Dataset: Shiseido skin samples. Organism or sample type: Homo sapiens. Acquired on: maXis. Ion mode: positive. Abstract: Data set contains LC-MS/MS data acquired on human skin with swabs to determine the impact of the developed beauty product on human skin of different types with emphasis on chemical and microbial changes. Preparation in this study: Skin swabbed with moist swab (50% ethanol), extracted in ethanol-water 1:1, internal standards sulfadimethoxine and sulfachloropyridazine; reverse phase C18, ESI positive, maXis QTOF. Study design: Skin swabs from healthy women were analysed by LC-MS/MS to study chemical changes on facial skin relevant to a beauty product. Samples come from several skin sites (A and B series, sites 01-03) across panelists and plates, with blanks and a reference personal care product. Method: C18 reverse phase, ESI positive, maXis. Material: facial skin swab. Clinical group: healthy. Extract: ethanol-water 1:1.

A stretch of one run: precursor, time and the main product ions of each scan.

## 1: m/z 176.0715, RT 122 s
176.069 [100]
154.058 [31]
132.043 [3]
110.034 [3]
145.011 [2]
148.059 [2]
158.003 [2]
97.006 [2]
167.062 [2]
145.049 [2]
123.042 [2]
159.965 [2]
130.975 [2]
118.045 [2]
163.028 [2]
158.968 [2]
106.992 [1]
140.963 [1]
100.990 [1]
147.017 [1]

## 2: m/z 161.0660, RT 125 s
161.065 [100]
139.052 [29]
126.043 [12]
100.992 [8]
84.959 [5]
145.017 [4]
148.056 [3]
143.995 [3]
104.030 [2]
152.058 [2]
127.045 [2]
117.039 [2]
113.965 [2]
138.992 [2]
125.983 [2]
132.972 [2]
116.920 [2]
112.960 [1]

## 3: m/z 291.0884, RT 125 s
291.086 [100]
139.041 [56]
165.055 [52]
289.127 [31]
86.097 [26]
262.027 [21]
272.926 [20]
123.047 [18]
204.058 [18]
189.057 [16]
207.063 [16]
242.944 [16]
163.084 [16]
273.084 [16]
151.039 [15]
262.112 [15]
199.023 [11]
179.071 [8]
217.105 [4]

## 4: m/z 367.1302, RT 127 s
321.122 [100]
277.098 [15]
233.068 [14]
322.125 [8]
189.043 [6]
251.080 [4]
295.110 [4]
278.098 [3]
208.058 [3]
207.057 [3]
232.065 [2]

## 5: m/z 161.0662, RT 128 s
161.065 [100]
139.052 [24]
148.058 [10]
126.043 [8]
137.013 [4]
145.017 [3]
113.038 [3]
117.036 [3]
143.995 [2]
104.031 [1]
130.047 [1]
125.987 [1]
144.070 [1]
152.056 [1]
100.995 [1]
127.048 [1]
155.022 [1]
139.011 [1]
84.957 [1]
119.004 [1]
124.989 [1]

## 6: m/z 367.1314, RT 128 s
321.122 [100]
277.095 [16]
322.125 [15]
233.070 [10]
251.081 [8]
189.044 [5]
207.055 [4]

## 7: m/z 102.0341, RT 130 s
88.024 [100]
79.017 [58]
90.017 [39]
97.100 [5]

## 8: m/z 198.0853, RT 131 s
198.084 [100]
176.069 [19]
154.059 [12]
145.047 [4]
175.028 [3]
132.045 [3]
180.095 [3]
181.039 [2]
179.989 [1]
140.001 [1]
139.822 [1]

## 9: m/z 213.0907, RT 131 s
213.087 [100]
182.066 [59]
195.119 [47]
195.076 [31]
179.952 [29]
133.089 [25]
160.055 [22]
137.012 [21]
197.005 [20]
168.085 [19]
191.962 [16]
201.858 [7]
206.991 [4]
161.204 [3]

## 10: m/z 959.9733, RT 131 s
959.968 [100]
658.764 [18]
872.682 [16]
739.754 [14]
693.952 [12]
798.699 [12]
445.923 [11]
714.942 [11]
849.633 [9]
949.980 [9]
844.905 [9]
644.059 [8]
888.610 [7]
601.943 [6]
784.167 [3]
945.745 [3]
956.805 [2]

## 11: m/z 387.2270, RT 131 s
387.224 [100]
299.133 [22]
368.124 [22]
201.111 [21]
303.039 [21]
151.095 [20]
163.105 [20]
321.000 [19]
328.078 [17]
327.196 [16]
336.889 [16]
91.090 [16]
150.053 [15]
257.153 [15]
274.893 [15]
370.875 [15]
343.197 [15]
207.176 [14]
328.206 [13]
347.129 [13]
281.165 [13]
342.228 [12]
299.841 [11]
370.925 [11]
254.139 [9]
371.274 [9]
156.136 [4]

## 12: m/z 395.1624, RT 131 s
395.163 [100]
175.025 [14]
273.074 [12]
118.000 [12]
274.893 [10]
307.098 [10]
376.968 [8]
286.038 [8]
101.063 [8]
314.166 [8]
393.162 [6]
368.879 [6]
310.908 [6]
261.158 [6]
263.079 [6]
219.049 [5]
348.852 [5]
361.920 [2]

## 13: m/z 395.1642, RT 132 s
395.166 [100]
307.101 [20]
301.901 [13]
263.084 [11]
157.016 [11]
308.958 [11]
287.863 [10]
318.966 [10]
208.053 [10]
286.841 [9]
175.047 [9]
368.908 [8]
289.099 [7]
137.059 [7]
265.071 [7]
376.672 [7]
240.029 [7]
308.874 [6]
393.283 [6]
306.821 [6]
371.063 [5]
288.940 [5]
189.047 [5]
308.110 [5]
373.861 [4]
298.070 [4]
393.206 [4]
375.840 [3]

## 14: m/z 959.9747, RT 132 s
352.423 [100]
268.876 [57]
957.991 [51]
789.981 [51]
443.915 [50]
765.722 [46]
362.132 [44]
901.983 [44]
456.919 [43]
380.132 [33]
887.438 [33]
521.096 [32]
453.224 [30]
766.647 [29]
843.610 [28]
502.150 [25]
453.067 [19]
713.925 [15]
380.250 [14]
374.816 [14]

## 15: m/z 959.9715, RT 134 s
959.967 [100]
957.981 [39]
612.932 [18]
664.437 [18]
618.978 [17]
949.977 [16]
450.863 [16]
677.981 [15]
362.070 [14]
499.661 [14]
454.947 [13]
872.857 [12]
775.155 [11]
565.971 [10]
946.520 [10]
901.990 [10]
842.920 [10]
819.497 [7]
333.047 [6]
666.619 [5]
351.897 [4]
782.927 [4]

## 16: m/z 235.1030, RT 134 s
235.102 [100]
176.070 [21]
167.066 [17]
194.949 [17]
213.092 [15]
160.058 [10]
154.057 [9]
184.952 [8]
216.935 [8]
191.079 [8]
197.968 [7]
180.915 [5]

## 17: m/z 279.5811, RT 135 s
185.078 [100]
268.069 [88]
259.068 [52]
263.087 [46]
271.093 [37]
269.069 [33]
175.897 [29]
263.909 [27]
248.937 [25]
163.038 [25]
153.009 [24]
123.115 [24]
187.046 [24]
135.087 [23]
261.044 [23]
179.033 [22]
276.166 [22]
183.065 [20]
189.049 [20]
125.059 [20]
261.113 [20]
225.010 [19]
251.078 [19]
170.996 [19]
270.042 [19]
229.006 [18]
207.017 [17]
208.027 [17]

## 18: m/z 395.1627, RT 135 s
395.162 [100]
307.103 [29]
263.086 [23]
268.064 [22]
169.090 [19]
317.097 [19]
331.217 [18]
352.977 [18]
360.251 [16]
170.114 [14]
339.212 [13]
264.026 [5]
380.204 [4]

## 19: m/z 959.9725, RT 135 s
959.965 [100]
821.772 [25]
688.783 [23]
498.132 [23]
541.707 [21]
515.856 [18]
957.992 [17]
185.082 [17]
183.102 [16]
530.756 [14]
309.955 [13]
846.903 [12]
502.183 [12]
958.096 [11]
498.853 [10]
751.639 [10]
675.076 [10]
858.336 [10]
255.020 [9]
497.959 [9]
588.365 [8]
497.609 [7]
692.880 [7]
807.587 [7]
688.209 [6]
209.084 [6]
611.877 [5]
434.082 [5]

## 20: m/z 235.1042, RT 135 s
235.104 [100]
191.079 [20]
182.065 [19]
190.047 [14]
189.033 [13]
226.095 [12]
178.074 [9]
216.956 [8]
217.063 [8]
192.053 [8]
213.087 [8]
208.952 [7]
198.930 [5]
188.975 [5]
225.067 [4]
175.028 [3]
232.024 [2]
200.961 [2]
183.200 [1]

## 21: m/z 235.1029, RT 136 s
235.102 [100]
182.072 [14]
207.035 [9]
228.075 [8]
135.041 [8]
138.044 [8]
87.083 [7]
145.052 [7]
210.968 [7]
146.995 [7]
84.958 [7]
204.077 [6]
205.035 [6]
220.058 [6]
198.923 [5]
219.053 [5]
213.089 [4]
217.940 [4]
218.035 [2]

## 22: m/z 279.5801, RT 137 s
268.078 [100]
185.080 [97]
277.072 [57]
259.063 [46]
183.067 [37]
223.058 [29]
179.053 [24]
269.068 [18]
196.069 [15]
237.165 [14]
232.068 [12]
225.048 [12]
201.008 [12]
165.010 [12]
177.009 [12]
251.043 [12]
258.005 [12]
260.011 [12]
186.081 [11]
167.065 [11]
263.887 [7]
269.037 [7]
277.307 [6]
206.883 [5]
270.301 [5]
261.132 [3]
277.106 [2]

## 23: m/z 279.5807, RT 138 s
268.072 [100]
259.073 [61]
269.917 [54]
185.079 [53]
277.075 [50]
186.086 [44]
158.039 [28]
232.071 [27]
251.071 [26]
269.072 [24]
195.061 [24]
183.077 [23]
131.002 [23]
170.015 [23]
223.052 [23]
98.972 [22]
220.068 [20]
207.057 [20]
170.957 [19]
245.038 [19]
266.046 [19]
140.986 [18]
260.062 [18]
197.078 [17]
212.067 [15]
170.992 [15]
123.048 [14]
242.065 [13]

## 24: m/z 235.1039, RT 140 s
182.067 [100]
235.105 [87]
176.070 [51]
216.943 [48]
160.054 [40]
163.027 [34]
167.068 [34]
154.062 [33]
213.088 [32]
205.076 [32]
175.028 [27]
207.052 [27]
95.091 [23]
219.071 [16]
171.084 [14]
215.198 [5]

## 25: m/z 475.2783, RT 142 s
475.271 [100]
147.079 [15]
313.173 [15]
219.126 [15]
189.113 [13]
207.132 [13]
89.059 [11]
449.028 [10]
195.117 [10]
368.859 [10]
389.453 [9]
376.207 [9]
145.084 [8]
308.812 [8]
101.060 [8]
325.177 [7]
225.137 [7]
395.152 [7]
381.904 [6]
237.206 [6]
163.090 [6]
453.816 [4]
221.168 [2]
309.989 [2]
450.054 [2]

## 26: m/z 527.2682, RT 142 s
527.264 [100]
420.822 [14]
395.982 [13]
440.072 [11]
389.052 [10]
337.095 [10]
314.102 [9]
432.863 [8]
382.055 [8]
428.933 [8]
350.895 [7]
499.000 [7]
439.184 [7]
409.329 [7]
397.100 [7]
446.818 [7]
509.838 [7]
284.158 [6]
179.851 [6]
459.244 [6]
452.827 [6]
509.790 [5]
506.817 [5]
342.999 [4]
426.407 [4]
481.850 [4]
425.339 [3]
424.717 [3]

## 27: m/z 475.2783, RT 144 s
475.279 [100]
133.087 [18]
145.085 [13]
195.135 [8]
295.175 [8]
308.907 [8]
234.041 [8]
176.099 [8]
128.891 [7]
269.151 [7]
195.120 [7]
251.058 [7]
101.059 [7]
172.101 [6]
394.919 [6]
412.847 [6]
313.187 [6]
189.040 [6]
99.042 [6]
352.833 [5]
473.312 [5]
251.155 [5]
163.094 [5]
189.112 [5]
447.827 [5]
206.095 [5]
428.996 [5]
446.843 [5]

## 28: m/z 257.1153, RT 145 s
257.113 [100]
204.081 [13]
167.064 [11]
235.102 [11]
160.068 [7]
182.072 [6]
205.082 [5]
239.152 [4]
104.029 [4]
138.044 [4]
145.046 [4]
162.105 [3]
211.095 [3]
207.059 [3]
203.117 [3]
175.074 [3]
183.074 [3]
239.004 [3]
143.095 [3]
217.080 [3]
247.113 [3]
241.928 [3]
234.057 [2]
154.055 [2]
236.932 [2]
191.071 [2]
163.130 [2]
189.075 [2]

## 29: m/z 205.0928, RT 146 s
205.092 [100]
183.079 [21]
161.065 [17]
139.053 [5]
189.042 [5]
145.018 [1]
172.970 [1]
163.059 [1]
181.038 [1]
184.084 [1]
199.052 [1]
171.040 [1]
162.064 [1]
148.056 [1]
159.000 [1]
186.962 [1]
187.033 [1]
160.056 [1]

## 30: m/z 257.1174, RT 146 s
257.117 [100]
189.081 [12]
216.144 [12]
228.121 [11]
183.071 [11]
205.085 [11]
204.079 [11]
165.082 [11]
176.073 [10]
223.064 [10]
160.059 [10]
235.100 [10]
213.094 [10]
121.102 [9]
194.956 [9]
239.153 [9]
183.099 [8]
234.949 [8]
219.944 [7]
193.048 [7]
255.037 [7]
202.106 [7]
133.063 [6]
252.980 [6]
137.063 [6]
193.128 [6]
177.146 [5]
127.025 [2]

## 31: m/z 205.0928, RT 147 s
205.092 [100]
183.078 [23]
161.065 [12]
189.043 [3]
139.051 [2]
174.071 [1]
184.080 [1]
145.019 [1]
126.045 [1]
152.060 [1]
148.056 [1]
190.050 [1]
162.068 [1]

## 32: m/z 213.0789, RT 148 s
213.075 [100]
138.033 [28]
183.060 [19]
205.016 [18]
160.045 [14]
124.027 [14]
204.071 [12]
189.004 [10]
173.992 [10]
162.005 [9]
182.061 [8]
89.065 [7]
161.133 [7]
179.003 [6]
134.968 [6]
107.075 [5]
156.039 [5]
123.113 [4]
107.090 [2]
148.036 [2]

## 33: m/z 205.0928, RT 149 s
205.092 [100]
183.079 [31]
161.066 [16]
189.043 [5]
184.076 [2]
145.025 [1]
196.083 [1]
139.054 [1]
185.071 [1]
161.014 [1]
127.032 [1]
193.064 [1]
168.927 [1]
162.062 [1]
152.958 [1]
100.989 [1]
188.011 [1]
137.015 [1]
186.077 [1]
163.028 [1]

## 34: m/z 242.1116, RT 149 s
242.109 [100]
198.086 [16]
220.098 [15]
176.072 [11]
143.095 [7]
207.085 [5]
214.997 [5]
222.089 [5]
145.012 [5]
133.086 [4]
181.044 [4]
238.084 [4]
171.039 [4]
163.028 [4]
201.978 [4]
157.022 [3]
143.074 [2]
223.138 [2]

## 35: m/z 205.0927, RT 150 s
205.092 [100]
183.079 [57]
172.004 [39]
194.073 [30]
192.136 [26]
161.063 [22]
178.121 [22]
170.961 [19]
191.152 [14]

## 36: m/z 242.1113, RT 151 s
242.111 [100]
167.064 [32]
220.095 [15]
198.084 [14]
189.077 [12]
163.047 [8]
211.101 [8]
174.076 [7]
207.052 [7]
196.034 [6]
215.060 [6]
219.073 [5]
163.027 [5]
220.832 [2]
164.948 [2]
147.134 [1]
225.936 [1]
189.042 [1]

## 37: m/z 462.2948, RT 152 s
445.264 [100]
462.292 [47]
446.266 [23]
133.089 [16]
89.058 [13]
427.250 [11]
135.088 [10]
445.216 [9]
101.059 [9]
178.087 [9]
396.215 [9]
421.335 [8]
425.080 [7]
161.083 [7]
239.155 [7]
91.077 [6]
151.092 [6]
217.086 [6]
390.101 [6]
181.052 [6]
177.117 [6]
341.860 [6]
347.127 [6]
283.170 [6]
460.198 [6]
379.148 [5]
448.946 [5]
295.173 [5]

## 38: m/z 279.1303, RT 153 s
279.127 [100]
226.102 [19]
182.070 [17]
211.091 [17]
204.088 [13]
189.061 [11]
205.101 [10]
86.092 [9]
236.946 [8]
176.073 [8]
167.060 [6]
234.072 [6]
208.050 [3]
173.061 [3]

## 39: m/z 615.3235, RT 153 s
615.321 [100]
375.770 [4]
459.060 [4]
130.084 [4]
345.142 [4]
531.030 [4]
242.989 [4]
473.762 [3]
498.853 [3]
533.793 [3]
367.101 [3]
530.046 [3]
293.081 [3]
497.783 [3]
250.078 [3]
612.243 [3]
487.847 [2]
493.654 [2]
538.969 [2]
448.940 [2]
275.850 [2]
547.756 [2]
562.812 [2]
570.781 [2]
373.135 [2]
496.805 [1]
440.814 [1]
355.121 [1]

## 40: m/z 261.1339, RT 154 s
261.135 [100]
245.120 [11]
207.064 [11]
107.049 [10]
98.974 [8]
181.120 [4]

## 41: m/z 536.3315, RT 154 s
181.049 [100]
519.316 [77]
367.107 [44]
520.297 [41]
391.944 [36]
500.219 [35]
195.122 [31]
227.113 [30]
247.065 [30]
499.146 [28]
492.174 [27]
499.268 [24]
482.886 [24]
389.882 [23]
457.260 [23]
243.119 [22]
262.989 [22]
482.815 [22]
384.023 [22]
507.492 [20]
177.112 [19]
277.870 [18]
248.911 [18]
399.734 [17]
524.818 [17]
488.798 [16]
506.984 [16]
525.844 [16]

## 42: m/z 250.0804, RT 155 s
250.079 [100]
193.061 [48]
182.997 [21]
158.996 [17]
185.038 [17]
230.936 [15]
201.008 [14]
189.035 [13]
219.017 [13]
239.932 [12]
107.045 [11]
175.055 [11]
158.076 [11]
174.003 [11]
243.078 [11]
149.096 [10]
202.066 [10]
200.769 [9]
227.966 [8]
193.016 [8]
193.105 [8]
189.009 [7]
239.048 [7]
232.051 [7]
97.027 [6]
176.782 [6]
211.992 [5]
85.027 [3]

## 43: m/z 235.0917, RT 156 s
235.089 [100]
160.054 [29]
147.038 [27]
205.019 [25]
219.063 [24]
179.007 [22]
138.034 [19]
196.086 [19]
130.935 [8]
215.173 [5]

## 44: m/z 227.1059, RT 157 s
227.105 [100]
205.089 [18]
183.081 [11]
161.068 [7]
159.048 [6]
189.047 [5]
184.078 [5]
167.071 [5]
204.131 [4]
210.037 [4]
169.160 [4]
209.984 [3]
182.117 [3]
185.043 [1]

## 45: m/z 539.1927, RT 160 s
539.190 [100]
497.232 [32]
181.046 [16]
340.982 [15]
175.039 [14]
409.182 [13]
241.103 [13]
446.863 [13]
459.288 [12]
528.325 [12]
265.083 [11]
363.184 [11]
354.864 [11]
250.980 [11]
447.869 [10]
468.879 [10]
481.267 [10]
407.366 [10]
229.918 [9]
483.794 [9]
403.893 [9]
520.277 [9]
537.287 [8]
428.854 [7]
459.131 [7]
495.219 [7]
333.288 [7]
443.199 [7]

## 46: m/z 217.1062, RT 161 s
217.106 [100]
193.001 [8]

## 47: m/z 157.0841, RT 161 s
157.084 [100]
95.977 [11]
124.973 [6]

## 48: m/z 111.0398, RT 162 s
98.510 [100]
99.531 [99]
90.525 [47]
87.000 [33]
91.524 [18]
90.593 [8]

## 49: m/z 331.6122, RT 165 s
320.102 [100]
299.057 [47]
249.111 [47]
329.109 [43]
309.066 [24]
139.033 [22]
228.065 [22]
320.069 [22]
321.111 [21]
177.057 [19]
167.073 [18]
329.204 [17]
329.236 [17]
311.053 [16]
322.255 [15]
313.052 [15]
320.174 [15]
240.932 [15]
165.066 [15]
284.858 [15]
312.939 [15]
125.058 [15]
187.077 [15]
203.011 [15]
195.016 [14]
194.088 [13]
116.985 [13]
235.997 [13]

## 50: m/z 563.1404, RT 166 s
563.135 [100]
177.110 [9]
402.055 [9]
316.373 [9]
312.860 [8]
262.114 [8]
510.879 [8]
399.061 [7]
360.262 [7]
253.062 [7]
305.885 [7]
369.060 [7]
458.939 [7]
181.051 [7]
442.493 [7]
533.910 [7]
504.559 [6]
484.719 [6]
537.911 [6]
247.933 [6]
220.032 [6]
417.072 [6]
388.939 [6]
452.102 [5]
295.859 [5]
335.120 [5]
365.083 [5]
334.727 [5]

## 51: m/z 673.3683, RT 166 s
673.359 [100]
550.153 [5]
664.409 [5]
325.200 [5]
400.338 [5]
610.941 [5]
563.215 [4]
619.383 [4]
472.770 [4]
503.307 [4]
503.835 [4]
467.445 [4]
271.083 [4]
181.048 [4]
390.979 [4]
392.816 [4]
354.085 [3]
658.220 [3]
219.092 [3]
258.830 [3]
350.390 [3]
498.896 [3]
596.753 [3]
163.075 [3]
462.146 [3]
577.126 [3]
507.356 [3]
651.765 [3]
